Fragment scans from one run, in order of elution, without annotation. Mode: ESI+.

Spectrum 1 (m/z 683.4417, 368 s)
[119.0880  6, 133.0654  11, 142.0631  7, 143.0660  6, 155.0676  7, 169.0812  7, 187.1156  8, 199.0812  7, 215.0914  6, 216.0938  7, 221.8455  7, 236.1528  8, 243.1250  8, 271.1453  7, 287.1464  7, 302.1690  11, 349.2276  6, 354.1881  6, 380.4425  7, 383.1609  6, 403.2194  8, 419.2294  8, 437.0852  7, 463.2468  8, 472.1089  6, 503.3297  7, 527.1500  7, 549.1583  7, 584.3107  7, 597.3224  24, 613.5676  6, 674.9492  7, 677.4594  8, 678.1070  8, 681.4332  6, 683.4328  100]

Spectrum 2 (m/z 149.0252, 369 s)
[90.9025  46, 105.9575  36, 132.0960  43, 133.9599  100, 135.0980  33, 147.0835  31]

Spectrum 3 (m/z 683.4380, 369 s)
[125.1245  46, 127.0334  53, 141.0567  42, 142.0583  42, 155.0642  73, 156.0729  42, 157.0965  42, 165.9001  53, 170.0842  49, 171.1318  57, 199.0970  58, 200.0990  80, 234.0897  56, 243.1199  82, 260.1362  48, 268.1417  43, 278.9048  51, 282.1516  43, 284.1610  54, 292.1340  60, 301.1940  54, 302.1412  53, 315.1759  59, 334.8653  65, 397.6910  63, 401.1516  43, 465.2148  44, 501.2731  46, 521.1713  49, 540.5125  45, 543.3713  51, 557.6370  51, 597.3134  82, 597.3271  100, 624.2720  43, 647.9692  45]

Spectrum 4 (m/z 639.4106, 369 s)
[112.0431  7, 118.0909  5, 120.0629  5, 139.0827  5, 149.0087  7, 170.0842  5, 171.0563  6, 184.1111  5, 188.0668  5, 204.9764  6, 209.0311  5, 232.7396  5, 279.0410  5, 282.8976  5, 287.1481  6, 315.1830  5, 321.9465  5, 331.0593  5, 351.8507  6, 364.2973  5, 375.2003  7, 379.2321  5, 391.1968  5, 419.2047  6, 442.0966  5, 450.6831  5, 485.8991  5, 507.9301  6, 513.2872  5, 518.2856  5, 525.3188  7, 537.7675  5, 553.2912  10, 554.2843  7, 636.5650  7, 639.4080  100]

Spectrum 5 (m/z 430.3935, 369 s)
[67.0638  16, 125.0977  13, 133.9784  11, 145.1109  26, 180.9864  14, 181.1578  13, 188.0231  15, 201.0502  13, 204.0798  18, 216.8198  15, 219.0999  16, 224.0146  18, 228.1320  13, 235.1719  15, 243.0876  13, 245.1586  14, 250.9103  13, 253.0808  20, 253.9935  14, 254.1521  12, 269.9405  13, 272.0603  11, 292.1442  15, 301.1422  17, 305.1098  15, 309.2433  15, 309.2818  13, 311.2921  100, 312.2936  38, 313.3060  18, 315.0770  16, 331.2078  17, 341.2434  13, 374.8958  17, 397.2863  19, 401.1874  15]

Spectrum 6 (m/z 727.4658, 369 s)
[131.0755  52, 133.9876  52, 173.0770  53, 195.1051  55, 208.9649  52, 259.1260  42, 269.8620  37, 280.0560  49, 288.0020  37, 302.1481  57, 340.0533  30, 361.0264  36, 375.3816  37, 401.1316  30, 405.8892  39, 411.4617  37, 431.8041  29, 440.2447  53, 450.2438  30, 452.1293  36, 458.9002  39, 493.0412  30, 495.3995  63, 522.9722  54, 528.7868  35, 575.9261  31, 579.0637  56, 623.3723  39, 641.3494  40, 642.4083  35, 649.3734  55, 662.7704  31, 685.4235  31, 686.6747  35, 720.8649  30, 727.4561  100]

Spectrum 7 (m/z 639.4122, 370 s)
[51.8957  4, 111.0468  4, 120.9850  3, 127.0364  5, 130.0271  4, 142.0607  6, 155.0650  7, 156.0730  5, 171.0722  3, 186.0932  3, 199.0952  8, 232.1297  5, 243.1281  4, 244.1189  4, 267.2788  4, 276.1099  4, 285.3231  4, 287.1405  10, 290.9922  4, 293.9363  5, 297.0428  4, 303.1127  4, 311.2942  4, 355.3500  4, 372.1725  4, 375.2032  4, 391.1934  5, 419.2194  5, 437.1849  4, 466.0266  4, 512.0472  4, 553.2874  10, 554.3043  7, 554.8911  4, 563.2204  4, 639.4062  100]

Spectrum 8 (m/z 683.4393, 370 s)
[142.0631  68, 171.0668  61, 206.0406  70, 241.9160  70, 243.1217  62, 259.1036  65, 261.0487  50, 262.1045  59, 276.1330  59, 291.7838  67, 301.1319  100, 331.0557  53, 335.2697  47, 340.3140  50, 354.0868  67, 356.7696  61, 356.8862  74, 359.0665  64, 363.2421  62, 382.6895  67, 419.2048  58, 435.2143  58, 455.8994  48, 491.2266  61, 498.3809  55, 501.9908  64, 554.3277  64, 567.3088  58, 578.1111  71, 596.3997  52, 616.6376  53, 618.2349  56, 646.4959  77, 661.6182  50, 667.7499  70, 681.4766  80]

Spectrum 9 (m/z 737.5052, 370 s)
[133.9853  8, 173.0980  7, 215.1176  12, 256.9424  13, 266.0373  9, 273.0559  8, 277.9417  9, 316.1590  12, 317.2464  7, 327.9523  8, 338.9202  8, 368.8549  7, 391.9056  9, 415.8213  10, 420.2037  9, 429.1118  11, 451.7528  8, 460.1803  10, 464.1680  11, 469.2416  11, 472.7446  10, 475.2101  7, 485.1975  7, 490.1773  10, 490.9664  9, 532.2709  11, 555.8057  9, 561.3373  8, 569.2730  9, 570.3040  9, 586.0966  10, 612.5078  9, 646.2834  10, 733.4106  11, 735.4587  13, 737.5045  100]

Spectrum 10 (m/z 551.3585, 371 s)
[111.0426  7, 125.0511  6, 127.0420  5, 142.0513  5, 155.0701  8, 160.0162  6, 163.1152  6, 171.0625  6, 183.0939  7, 188.0697  6, 188.1079  5, 199.0876  6, 200.1047  5, 214.1157  8, 218.0731  5, 227.1325  8, 249.0287  6, 253.9429  5, 259.1069  5, 270.8865  5, 287.1433  5, 288.1474  5, 321.9146  6, 357.9097  5, 363.1664  5, 365.2327  8, 371.1367  6, 397.1992  5, 425.2094  5, 445.4468  7, 466.2803  5, 467.0069  5, 467.2263  5, 479.2542  5, 496.3039  6, 551.3519  100]

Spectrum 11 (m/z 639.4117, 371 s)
[117.0551  17, 173.1269  15, 184.1058  11, 199.0925  14, 214.1147  13, 217.0632  16, 243.1156  14, 259.1101  10, 301.1471  17, 307.1436  8, 308.1350  14, 312.2221  12, 319.2312  8, 328.8903  9, 337.2955  12, 361.1741  12, 362.2151  11, 365.1186  11, 385.8537  9, 391.2125  13, 409.8527  18, 424.1543  13, 453.8452  12, 454.1590  9, 464.2798  15, 521.1989  16, 521.2353  9, 539.1949  10, 549.9001  15, 574.5994  10, 578.2740  11, 583.7575  11, 615.2054  14, 627.1301  19, 637.3986  15, 639.4037  100]

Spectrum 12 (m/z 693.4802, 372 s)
[166.1874  12, 170.0921  8, 199.0194  7, 214.1205  7, 265.9498  7, 291.9369  8, 292.8932  8, 297.0978  10, 299.1115  7, 301.1424  10, 301.2218  7, 302.1414  7, 366.1385  7, 371.1904  7, 375.0502  8, 382.8765  8, 388.2697  11, 393.7874  7, 405.2922  10, 408.2787  6, 410.8364  10, 419.1942  7, 420.1974  13, 426.1241  7, 448.3457  7, 459.3270  7, 477.9911  11, 525.2917  8, 543.7892  7, 548.0069  7, 586.1595  6, 588.3782  7, 595.0932  7, 644.3220  8, 672.2270  7, 693.4739  100]

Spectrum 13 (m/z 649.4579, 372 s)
[156.9819  54, 157.0991  78, 179.1091  73, 194.0807  56, 264.9088  65, 280.2294  51, 294.9439  67, 329.7535  76, 333.2394  51, 348.6922  52, 366.9082  54, 373.2139  59, 382.4016  56, 385.2870  83, 390.9253  52, 392.8795  54, 405.7491  79, 408.4356  56, 415.7606  62, 421.2204  70, 434.1732  56, 436.5195  56, 447.0150  83, 451.9603  68, 464.3183  51, 502.2943  57, 536.3518  51, 567.3611  52, 568.2955  100, 576.7101  52, 586.5884  89, 587.0561  52, 600.4313  57, 634.5283  57, 641.2390  52, 647.6252  60]

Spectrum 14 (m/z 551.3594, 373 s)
[95.0844  5, 111.0384  6, 116.8764  5, 117.9634  6, 125.0555  6, 127.0397  5, 142.0616  5, 151.0761  6, 160.9390  5, 183.0945  4, 184.1039  6, 184.1760  6, 186.0855  5, 199.0936  7, 215.0824  5, 246.1007  6, 256.9622  5, 274.9602  6, 297.0737  5, 300.9800  6, 303.1332  15, 331.1629  5, 338.8506  5, 389.2506  6, 420.1997  6, 425.2263  5, 439.4976  5, 455.2114  5, 465.2595  6, 466.2286  6, 467.2477  5, 479.2564  4, 508.4328  5, 548.1745  5, 549.3588  7, 551.3527  100]

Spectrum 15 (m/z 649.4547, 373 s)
[94.1087  6, 104.0568  5, 139.1321  6, 154.0235  5, 175.9957  6, 185.0278  5, 197.0951  5, 215.0767  5, 220.9451  5, 264.8732  4, 294.9405  5, 297.8770  5, 309.0195  5, 316.0175  7, 324.0713  7, 348.7776  5, 367.1635  6, 371.2067  5, 372.0651  5, 388.2696  5, 392.3195  5, 403.1114  4, 413.8553  4, 419.1886  5, 421.2448  5, 439.1848  5, 453.8026  5, 481.2513  5, 481.2810  5, 482.2587  6, 516.0363  6, 528.2562  4, 597.7615  5, 620.7863  5, 647.0832  7, 649.4507  100]

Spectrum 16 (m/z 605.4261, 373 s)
[50.8983  4, 160.9011  3, 176.0564  4, 181.0829  4, 187.0692  5, 225.8145  5, 245.1898  5, 274.9008  4, 287.2561  4, 290.8802  4, 292.8693  3, 303.1558  4, 312.1693  3, 315.1965  14, 316.2039  3, 319.2205  4, 388.2696  4, 414.1145  3, 425.2575  3, 428.0324  4, 430.2836  4, 437.2258  5, 438.2509  3, 439.8315  3, 440.8255  5, 452.4427  3, 474.8892  5, 495.2801  3, 500.6051  5, 528.7778  3, 559.3445  5, 560.3005  3, 585.3019  4, 596.4581  4, 603.4249  4, 605.4236  100]

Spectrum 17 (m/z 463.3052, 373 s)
[64.0140  11, 112.0516  10, 121.0638  11, 133.0707  14, 151.0883  16, 190.9244  9, 200.1047  9, 228.9778  7, 253.1126  10, 264.0317  10, 264.1514  7, 277.1394  6, 289.9509  11, 293.2373  7, 308.9250  12, 308.9530  9, 309.0580  8, 310.0384  12, 327.1851  11, 336.2216  8, 348.2314  8, 353.1250  8, 371.1558  10, 374.8228  7, 377.1892  7, 384.8651  9, 392.2209  12, 399.2565  9, 401.3670  10, 412.1686  10, 419.1926  9, 419.9224  13, 420.1744  12, 437.1890  6, 448.7544  12, 463.3000  100]

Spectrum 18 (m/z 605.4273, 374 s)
[97.9942  6, 198.9774  6, 251.0745  6, 254.2666  7, 297.1117  7, 309.1421  5, 313.7715  9, 315.1940  15, 315.9540  4, 316.0814  5, 316.2088  11, 326.2823  8, 328.2122  6, 329.2334  7, 337.1165  6, 362.9276  7, 393.8112  6, 406.1021  6, 413.9244  5, 437.2404  10, 438.2512  9, 448.5271  6, 467.8074  9, 469.8760  11, 480.9460  4, 481.2123  6, 495.9893  4, 549.3591  6, 559.1237  7, 579.3038  5, 581.3510  7, 582.6666  6, 595.5208  6, 603.3172  5, 605.4241  100]

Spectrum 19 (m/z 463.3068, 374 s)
[59.9592  20, 92.0160  8, 98.0355  9, 112.0453  14, 127.0376  9, 142.0632  13, 158.0886  8, 184.8899  8, 195.9764  11, 200.0063  7, 226.1587  11, 240.0625  10, 243.1188  10, 266.9862  9, 269.0357  8, 269.1826  8, 287.1450  12, 289.1416  12, 294.8176  7, 294.9919  7, 315.1923  10, 337.1666  9, 338.1624  11, 347.1999  7, 349.3839  9, 363.2234  7, 367.8162  7, 377.1992  10, 385.2989  8, 389.9265  7, 394.2814  8, 405.2082  6, 411.1916  8, 433.1786  9, 433.7961  8, 463.3010  100]

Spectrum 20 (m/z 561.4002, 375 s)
[84.9390  3, 129.9864  4, 133.0632  6, 133.9831  6, 169.0270  5, 190.1279  6, 210.1983  5, 216.9812  5, 220.0941  7, 222.9288  7, 232.9251  5, 259.7610  5, 274.0503  6, 291.1248  7, 295.0363  5, 305.1727  5, 306.1435  6, 308.8902  7, 311.1049  8, 343.0219  5, 359.2327  6, 377.1501  4, 381.1301  5, 382.1137  4, 393.7954  5, 397.7946  4, 402.1771  6, 404.1152  5, 461.2700  5, 478.0435  9, 531.2708  5, 543.3718  7, 558.6344  6, 561.3951  100]

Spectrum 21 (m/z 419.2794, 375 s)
[97.9804  15, 98.0848  14, 100.0758  12, 112.0453  17, 121.0880  14, 123.0936  15, 123.1135  15, 127.0308  13, 139.0759  12, 147.0885  18, 155.0652  12, 187.0667  16, 192.0758  10, 202.0917  16, 203.9094  11, 238.0499  10, 258.1884  13, 265.3206  11, 276.7057  9, 277.1296  11, 289.1484  14, 289.3617  11, 293.1216  9, 294.9885  11, 311.8390  15, 319.9928  9, 321.1509  12, 333.2032  11, 338.0014  12, 339.0561  9, 349.1682  16, 363.1590  11, 372.2880  17, 388.2149  12, 394.1549  10, 419.2750  100]

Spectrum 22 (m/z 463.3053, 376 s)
[139.0383  20, 145.1135  23, 167.0276  17, 171.0643  18, 171.1008  19, 172.1385  23, 175.1519  23, 197.1428  21, 215.0944  12, 218.8145  24, 219.0648  12, 224.9900  26, 241.0132  23, 247.1104  12, 254.9018  16, 265.0419  20, 277.0071  19, 281.0464  15, 294.8860  16, 312.7676  16, 313.1972  14, 326.0919  12, 339.0818  12, 355.2153  16, 377.1772  15, 383.1416  13, 385.1935  14, 385.2834  13, 401.1549  22, 403.1836  20, 406.2186  23, 407.0172  22, 419.1747  18, 420.2205  20, 437.1812  12, 463.3019  100]

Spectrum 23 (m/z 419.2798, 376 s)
[72.9493  41, 105.0683  100, 113.0102  62, 114.0196  79, 119.9584  59, 145.0488  52, 149.0041  62, 149.0259  93, 171.0617  77, 171.1190  100, 221.0548  73, 231.2757  82, 250.1357  55, 252.1227  75, 258.1884  64, 279.1378  70, 279.9031  87, 285.1553  82, 292.1378  57, 293.1319  87, 295.2142  50, 309.1037  91, 313.2078  18, 320.2457  77, 321.2045  71, 333.1670  68, 338.7667  32, 339.2541  36, 376.3274  61, 393.0297  48, 400.3711  43, 401.2477  61, 416.2358  32, 417.3735  39]

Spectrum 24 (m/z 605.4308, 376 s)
[194.1058  68, 221.9701  63, 236.0031  42, 243.1003  76, 247.0979  84, 269.8623  65, 327.1890  44, 332.2268  56, 344.8786  34, 345.0117  58, 346.2327  74, 350.1918  35, 361.8517  34, 375.2471  77, 376.3003  44, 384.8421  55, 398.1123  71, 402.8999  77, 405.1322  55, 415.2624  47, 436.7818  76, 458.2146  39, 478.9143  42, 482.2215  76, 503.7811  40, 514.8168  84, 554.3901  50, 560.9419  32, 567.0392  90, 591.5885  71, 600.7633  35, 602.4280  55, 603.0729  16, 605.4258  94, 605.4365  100]

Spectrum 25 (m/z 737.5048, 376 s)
[157.8160  5, 226.1169  14, 229.1226  14, 264.8216  10, 303.1006  5, 316.8675  15, 337.2080  12, 346.9219  10, 371.1598  11, 394.3171  11, 421.4617  7, 459.3742  7, 466.3107  12, 470.2645  7, 479.2367  8, 481.4264  15, 485.9568  6, 515.0291  6, 529.7123  8, 561.1257  6, 575.1533  6, 581.0057  10, 596.3469  6, 596.7115  12, 612.5922  4, 616.1737  9, 639.2149  8, 669.3253  8, 695.9850  8, 698.4393  4, 706.9387  12, 726.9276  4, 734.4649  8, 735.3875  6, 735.4955  9, 737.5014  100]

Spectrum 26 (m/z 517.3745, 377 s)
[90.9442  9, 103.0704  9, 110.0612  10, 146.0980  10, 188.0423  9, 204.9536  10, 210.1260  8, 213.1197  8, 235.1995  10, 238.9657  10, 249.9214  8, 251.0460  8, 251.1627  8, 266.9113  10, 284.8795  9, 290.9956  10, 292.9034  8, 297.0737  8, 298.9703  11, 305.9483  8, 306.8645  9, 306.9726  12, 327.0627  7, 332.7599  8, 333.1631  8, 342.0786  9, 349.1985  9, 355.2188  9, 365.6701  8, 386.4637  8, 393.4596  13, 408.4837  9, 441.8875  7, 442.0005  9, 510.3328  10, 517.3683  100]

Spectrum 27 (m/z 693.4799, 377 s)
[162.9347  9, 220.1943  7, 234.0928  10, 235.1110  12, 253.1189  10, 260.9940  12, 263.9444  12, 393.1359  7, 415.1438  5, 419.2089  9, 454.7444  5, 471.2875  7, 487.3174  9, 493.7045  8, 536.3378  9, 568.8458  6, 572.0830  9, 597.2167  7, 609.2760  7, 612.8872  8, 646.4201  12, 671.9069  9, 672.4229  3, 685.2466  6, 687.6974  10, 689.9332  11, 690.2416  5, 693.4705  100]

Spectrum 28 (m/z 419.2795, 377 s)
[120.0804  35, 133.0700  26, 222.9168  38, 252.0245  21, 261.9241  21, 262.1335  40, 271.0732  19, 293.1180  19, 294.1548  20, 301.1630  24, 317.8564  21, 329.2331  24, 333.1594  20, 337.2369  34, 339.2061  29, 342.1449  36, 354.2779  15, 371.2133  23, 375.2120  31, 377.1808  14, 387.1722  27, 390.4727  16, 419.2778  100]

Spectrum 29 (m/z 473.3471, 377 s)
[109.0363  10, 172.1044  8, 182.8979  9, 190.9409  15, 193.1529  10, 232.9097  9, 243.8143  15, 245.8260  6, 249.0004  12, 258.2490  9, 277.2056  10, 283.0483  9, 283.8827  8, 301.0698  6, 304.1234  9, 305.1644  11, 353.0764  15, 376.1919  9, 391.1416  13, 393.1872  7, 394.9691  6, 401.1716  7, 403.1713  14, 405.0878  11, 427.2093  8, 431.8166  15, 436.3946  10, 440.6667  13, 471.4301  9, 473.3434  100]

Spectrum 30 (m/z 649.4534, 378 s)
[214.0855  9, 223.0952  9, 224.0057  7, 240.1024  12, 257.3159  7, 300.0139  11, 300.9869  7, 309.1629  10, 314.0640  9, 350.2697  9, 353.7798  6, 390.1032  7, 390.4059  8, 405.2921  13, 411.1026  9, 428.8440  7, 433.1204  6, 436.5360  9, 438.7928  7, 442.2516  6, 458.4187  7, 464.2710  7, 483.2224  10, 490.9665  6, 523.9924  8, 572.4306  9, 583.2766  6, 588.6484  13, 621.0590  6, 630.3138  8, 638.1429  7, 642.4236  6, 645.3983  7, 646.3847  7, 647.4444  12, 649.4468  100]

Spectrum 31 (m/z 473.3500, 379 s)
[113.9642  72, 124.9732  59, 130.9388  66, 135.9855  78, 145.0438  84, 146.0643  79, 155.0032  78, 170.1050  57, 182.0886  31, 234.8669  53, 238.9319  60, 241.2015  67, 251.0551  74, 253.0809  78, 257.1563  66, 257.2456  14, 261.1806  29, 268.9833  81, 293.1146  52, 315.9043  52, 354.3640  100, 367.1597  71, 368.2398  62, 369.3558  76, 386.2016  47, 412.2373  55, 417.2227  69, 470.3115  31, 471.3350  38, 471.4733  16]

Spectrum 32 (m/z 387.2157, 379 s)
[45.9540  7, 46.0593  7, 57.8912  8, 71.9886  10, 100.0060  8, 105.0009  12, 113.0177  39, 114.0252  34, 115.0327  33, 116.0238  6, 116.0388  9, 132.9277  7, 145.9991  7, 147.0054  100, 148.0108  10, 149.0008  17, 167.9418  9, 172.1096  8, 179.9571  7, 195.1024  8, 198.0323  8, 201.0222  15, 203.0150  7, 204.0116  8, 212.1359  10, 219.0278  31, 220.0352  7, 231.9509  7, 244.1718  9, 249.2297  8, 253.1759  8, 307.8764  8, 337.1419  6, 387.2101  17]

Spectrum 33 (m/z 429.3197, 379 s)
[107.0832  16, 139.0781  19, 159.1940  59, 175.1175  57, 196.1128  44, 202.1029  57, 203.9121  72, 226.9525  49, 257.0956  35, 260.1170  57, 260.8365  57, 261.1355  47, 278.0911  62, 279.0578  54, 292.9783  40, 294.8174  44, 307.2028  15, 310.1795  54, 311.2905  56, 317.3634  100, 324.2218  31, 329.1320  56, 339.2648  47, 341.2473  72, 349.9382  65, 354.1205  59, 369.0308  43, 379.9379  46, 388.8109  32, 424.7569  37, 427.3121  79]

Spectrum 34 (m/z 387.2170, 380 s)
[72.0072  5, 91.0411  7, 93.0460  6, 93.9795  7, 95.0611  5, 100.0021  5, 105.0010  5, 113.0163  27, 114.0261  52, 115.0333  44, 116.0238  5, 117.0314  5, 120.8756  7, 142.0916  5, 147.0039  100, 148.0064  10, 149.0033  8, 168.1431  6, 172.1097  5, 184.9873  6, 201.0149  22, 202.0171  7, 219.0341  16, 249.2487  5, 311.1469  7, 341.2290  5, 385.2901  9]

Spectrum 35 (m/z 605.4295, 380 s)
[97.0684  62, 101.0677  78, 124.9821  55, 169.0761  58, 171.0643  100, 192.0123  60, 213.2419  77, 248.8843  51, 261.0456  43, 271.9981  49, 290.2052  42, 301.8958  62, 308.8447  43, 318.9042  46, 321.0474  38, 324.2578  57, 335.3938  82, 339.1550  48, 339.8847  55, 340.8321  40, 373.0987  57, 376.3002  48, 387.1646  94, 413.3698  66, 422.2300  37, 437.7846  75, 448.8432  45, 485.2899  49, 502.1383  52, 531.2615  77, 550.6146  58, 561.3613  46, 569.3921  52, 587.1189  65, 601.8904  58, 602.3935  78]

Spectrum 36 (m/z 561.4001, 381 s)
[108.0783  6, 174.9859  8, 189.7932  5, 219.9582  9, 222.9466  6, 235.7524  8, 278.8484  7, 282.1919  8, 283.9465  7, 306.6764  5, 308.0687  7, 327.8372  9, 328.7856  2, 391.9491  7, 422.3077  8, 424.2855  7, 427.4028  5, 446.0393  4, 473.3379  5, 475.1539  3, 486.6631  5, 492.7101  4, 497.2888  3, 522.7859  8, 530.0648  6, 538.5759  5, 558.4601  10, 559.1942  4, 561.3957  100]

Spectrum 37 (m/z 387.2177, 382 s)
[113.0154  20, 114.0268  42, 115.0311  69, 119.0880  38, 128.1413  33, 133.9693  30, 147.0066  100, 148.0822  25, 149.0015  40, 149.0258  19, 151.0077  29, 169.0605  28, 201.0144  28, 201.0829  15, 202.0153  30, 221.1079  17, 289.8595  14, 298.9326  35, 299.0668  22, 313.7573  23, 358.0529  20, 372.7834  16, 385.2809  16, 385.2879  20]

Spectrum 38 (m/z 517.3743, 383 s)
[173.1033  8, 196.9471  11, 199.0812  9, 202.1568  8, 214.9192  11, 220.2594  8, 256.9234  9, 288.1711  7, 301.3566  5, 312.9224  8, 314.2228  7, 333.2104  8, 348.2018  7, 353.8398  6, 355.7968  5, 357.1195  5, 358.6821  6, 363.1930  7, 368.3392  13, 374.3029  8, 387.1254  4, 401.4269  4, 429.9577  5, 433.4230  11, 435.2107  4, 453.9342  6, 505.3366  8, 515.3088  3, 517.3705  100]

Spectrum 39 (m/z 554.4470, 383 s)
[95.0883  21, 102.1008  25, 123.1213  23, 124.1220  24, 129.9864  20, 133.0519  16, 179.0719  17, 198.0296  21, 216.2606  17, 216.9225  21, 234.9005  18, 239.2397  17, 259.0493  22, 265.0681  17, 276.9805  17, 283.2633  71, 284.2739  30, 285.2709  18, 286.8785  23, 300.2849  20, 300.9076  19, 302.3005  20, 305.7430  20, 312.6935  23, 340.3193  100, 341.3310  37, 342.3112  19, 342.3362  22, 355.1626  16, 366.3526  20, 368.3469  16, 433.1992  19, 488.1791  23, 517.0995  20, 552.3813  24, 554.4462  24]

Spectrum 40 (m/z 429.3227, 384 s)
[101.9520  10, 151.0052  10, 158.1060  8, 184.1139  10, 192.0398  8, 198.9632  10, 202.1058  10, 207.1048  10, 213.1052  10, 214.1554  6, 215.1672  12, 225.1451  7, 226.1317  12, 229.1556  10, 233.2349  8, 248.0090  6, 256.8882  11, 257.8014  3, 271.1518  8, 282.1851  10, 311.3048  9, 324.1609  2, 339.2098  6, 345.6660  3, 346.2361  4, 401.2474  8, 405.9455  12, 426.1158  10, 427.5261  3, 429.3163  100]

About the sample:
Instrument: maXis
Run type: standard
Extract: methanol
Dose: 10 µM
Study: NIH Pharmacologically Active Library
